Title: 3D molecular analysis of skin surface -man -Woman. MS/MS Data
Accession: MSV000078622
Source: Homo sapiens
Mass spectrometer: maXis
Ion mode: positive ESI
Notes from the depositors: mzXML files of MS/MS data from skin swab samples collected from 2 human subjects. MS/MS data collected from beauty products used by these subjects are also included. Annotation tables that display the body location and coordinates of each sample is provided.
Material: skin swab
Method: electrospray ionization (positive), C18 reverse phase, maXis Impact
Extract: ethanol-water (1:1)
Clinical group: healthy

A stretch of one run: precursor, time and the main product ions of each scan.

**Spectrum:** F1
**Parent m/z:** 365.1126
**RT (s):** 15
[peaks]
'275.9456','1000'
'306.8848','842'
'94.9746','741'
'287.8681','719'
'227.9627','685'
'215.9231','674'
'247.7325','663'
'158.8639','652'
'297.9028','607'
'140.8571','595'
'293.9768','595'
'165.9108','584'
'251.8173','561'
'277.8561','561'
'305.8400','561'
'291.8587','539'
'225.8437','517'
'295.8111','517'
'235.9345','506'
'260.8410','506'
'296.7397','506'
'154.9460','483'
'233.8615','483'
'211.8608','472'
'248.9146','472'
'258.8596','472'
'281.9071','472'
'305.9861','472'
END

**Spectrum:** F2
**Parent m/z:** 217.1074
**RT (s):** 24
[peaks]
'182.0625','1000'
'171.0265','985'
'115.0567','831'
'215.1396','769'
'116.0687','677'
'144.1420','646'
'132.0972','631'
'136.9163','631'
'197.1508','631'
'170.0909','600'
'181.1587','585'
'201.0626','569'
'141.0502','539'
'179.1020','492'
'201.1134','477'
'174.9949','461'
'172.9919','415'
'126.0337','185'
'125.1594','169'
END

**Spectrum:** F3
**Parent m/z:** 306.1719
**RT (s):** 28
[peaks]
'219.1317','1000'
'175.0695','954'
'160.1333','634'
'132.1008','541'
'229.1110','518'
'247.1224','453'
'147.0758','337'
'89.1195','331'
'220.1380','326'
'235.0168','308'
'102.0572','302'
'288.1211','297'
'222.9952','291'
'135.1291','285'
'163.1500','285'
'208.1019','285'
'177.0703','273'
'219.0189','273'
'136.9070','250'
'213.8542','250'
'248.9434','250'
'306.1699','250'
'202.1336','238'
'289.1519','238'
'120.0778','233'
'165.1618','233'
'232.1486','233'
'265.8930','233'
END

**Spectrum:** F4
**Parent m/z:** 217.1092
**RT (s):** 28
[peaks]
'215.1367','1000'
'131.0334','919'
'140.0169','903'
'176.1202','838'
'116.0756','806'
'109.0366','790'
'117.0721','774'
'153.9986','693'
'174.9923','661'
'199.0079','661'
'176.0073','645'
'166.0454','629'
'132.0697','613'
'204.0167','516'
'190.7844','452'
'155.0600','403'
'213.7990','274'
END

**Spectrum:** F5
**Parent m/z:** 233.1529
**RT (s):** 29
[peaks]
'231.1702','1000'
'187.1403','912'
'154.9954','714'
'129.9898','681'
'203.1136','670'
'215.1366','561'
'108.9970','549'
'116.0000','539'
'206.2198','517'
'201.0484','505'
'222.0451','494'
'135.9492','483'
'193.1142','472'
'179.8190','461'
'216.0423','461'
'114.0895','450'
'108.0578','439'
'132.1017','428'
'190.9603','428'
'193.9198','428'
'146.0405','417'
'166.0863','396'
'196.8742','374'
'231.0823','374'
'135.0851','253'
'214.0142','176'
END

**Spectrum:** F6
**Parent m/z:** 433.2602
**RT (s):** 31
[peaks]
'228.1151','1000'
'226.0659','665'
'272.9061','390'
'371.0473','360'
'225.1163','354'
'163.0408','335'
'188.1301','323'
'389.0755','317'
'235.9483','305'
'262.8223','299'
'173.0889','281'
'243.7987','281'
'387.2170','281'
'388.1418','281'
'416.0770','268'
'303.1587','262'
'253.0359','250'
'350.1841','250'
'190.9632','232'
'374.9870','232'
'342.0536','226'
'229.1263','219'
'297.1285','213'
'360.0624','213'
'417.1290','213'
'230.9040','201'
'178.1711','195'
'237.2248','195'
END

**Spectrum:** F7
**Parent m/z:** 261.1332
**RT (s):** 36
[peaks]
'227.9678','1000'
'243.1338','887'
'223.0457','831'
'223.9383','761'
'106.9971','676'
'117.9566','662'
'212.9878','634'
'200.2000','592'
'131.0038','563'
'214.0696','563'
'100.0785','507'
'178.9608','507'
'206.0742','493'
'259.0799','408'
'244.0690','282'
END

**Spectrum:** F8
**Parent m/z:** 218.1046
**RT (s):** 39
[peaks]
'117.0680','1000'
'165.1263','961'
'189.1635','961'
'213.0869','961'
'175.0425','942'
'202.9439','923'
'145.0684','808'
'181.0197','808'
'135.0437','673'
'180.1131','654'
END

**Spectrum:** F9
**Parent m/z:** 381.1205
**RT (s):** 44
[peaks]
'315.9422','1000'
'321.2242','980'
'174.8872','863'
'363.3085','804'
'379.1920','804'
'159.0807','745'
'355.3802','686'
'367.2650','647'
'379.1455','471'
'362.0934','431'
END

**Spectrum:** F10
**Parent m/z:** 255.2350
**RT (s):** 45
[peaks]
'207.1126','1000'
'111.0155','726'
'194.9856','667'
'238.1176','548'
'169.0465','536'
'156.0354','512'
'239.1505','500'
'253.1214','500'
'183.0925','488'
'220.2074','488'
'253.0960','476'
'238.0224','452'
'195.0940','428'
'194.8217','405'
'195.1301','405'
'141.9427','333'
'251.9070','286'
END

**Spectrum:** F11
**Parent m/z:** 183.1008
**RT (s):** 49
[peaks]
'183.1008','1000'
'181.0816','451'
'165.0544','285'
'161.9499','208'
'95.0854','180'
'139.0718','158'
'181.1694','158'
'125.1283','148'
'153.0493','144'
'141.9554','134'
'126.9649','130'
'181.0462','130'
'107.0960','120'
'159.9653','116'
'165.1286','92'
'136.0770','42'
END

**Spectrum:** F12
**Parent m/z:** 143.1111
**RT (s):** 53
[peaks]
'125.0950','1000'
'112.0277','641'
'143.1144','587'
'124.9726','435'
'125.9668','435'
'127.0704','217'
'125.0549','196'
END
